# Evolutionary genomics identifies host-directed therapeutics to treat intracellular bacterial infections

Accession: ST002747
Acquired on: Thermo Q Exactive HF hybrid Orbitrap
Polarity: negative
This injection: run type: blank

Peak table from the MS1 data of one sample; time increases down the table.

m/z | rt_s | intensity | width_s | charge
90.987 | 222 | 2.2e5 | 2 | -
283.929 | 222 | 6.8e4 | 20 | -
273.901 | 222 | 6.6e4 | 17 | -
172.947 | 222 | 5.9e4 | 13 | -
241.916 | 222 | 5.9e4 | 19 | -
127.001 | 223 | 1.3e5 | 2 | -
173.045 | 223 | 8.3e4 | 35 | -
268.952 | 223 | 7.7e4 | 15 | -
186.954 | 223 | 5.0e4 | 25 | -
190.949 | 223 | 4.8e4 | 22 | -
91.020 | 224 | 2.1e5 | 5 | -
224.999 | 224 | 5.9e4 | 30 | -
113.009 | 224 | 5.2e4 | 6 | -
120.060 | 225 | 3.0e5 | 7 | -
205.009 | 225 | 5.2e4 | 21 | -
211.000 | 225 | 5.0e4 | 14 | -
341.004 | 226 | 1.1e5 | 140 | -
91.000 | 226 | 6.3e4 | 4 | -
193.087 | 228 | 7.4e4 | 54 | -
185.012 | 228 | 1.0e5 | 25 | -
248.922 | 228 | 7.2e4 | 51 | -
222.984 | 229 | 5.0e4 | 45 | -
128.997 | 230 | 1.1e5 | 145 | -
315.008 | 230 | 4.7e4 | 40 | -
140.986 | 231 | 2.6e5 | 10 | -
383.015 | 231 | 5.2e4 | 33 | -
279.007 | 231 | 4.7e4 | 3 | -
231.045 | 232 | 5.1e4 | 14 | -
91.000 | 232 | 6.8e4 | 4 | -
89.009 | 234 | 2.4e5 | 3 | -
101.934 | 234 | 8.9e4 | 74 | -
113.926 | 234 | 5.7e4 | 90 | -
99.009 | 235 | 9.5e4 | 24 | -
120.035 | 235 | 2.2e5 | 20 | -
141.056 | 235 | 8.3e4 | 44 | -
305.023 | 235 | 7.1e4 | 30 | -
257.819 | 235 | 4.7e5 | 52 | -
259.816 | 235 | 1.7e5 | 52 | -
200.998 | 235 | 1.0e5 | 164 | -
132.923 | 235 | 8.6e4 | 28 | -
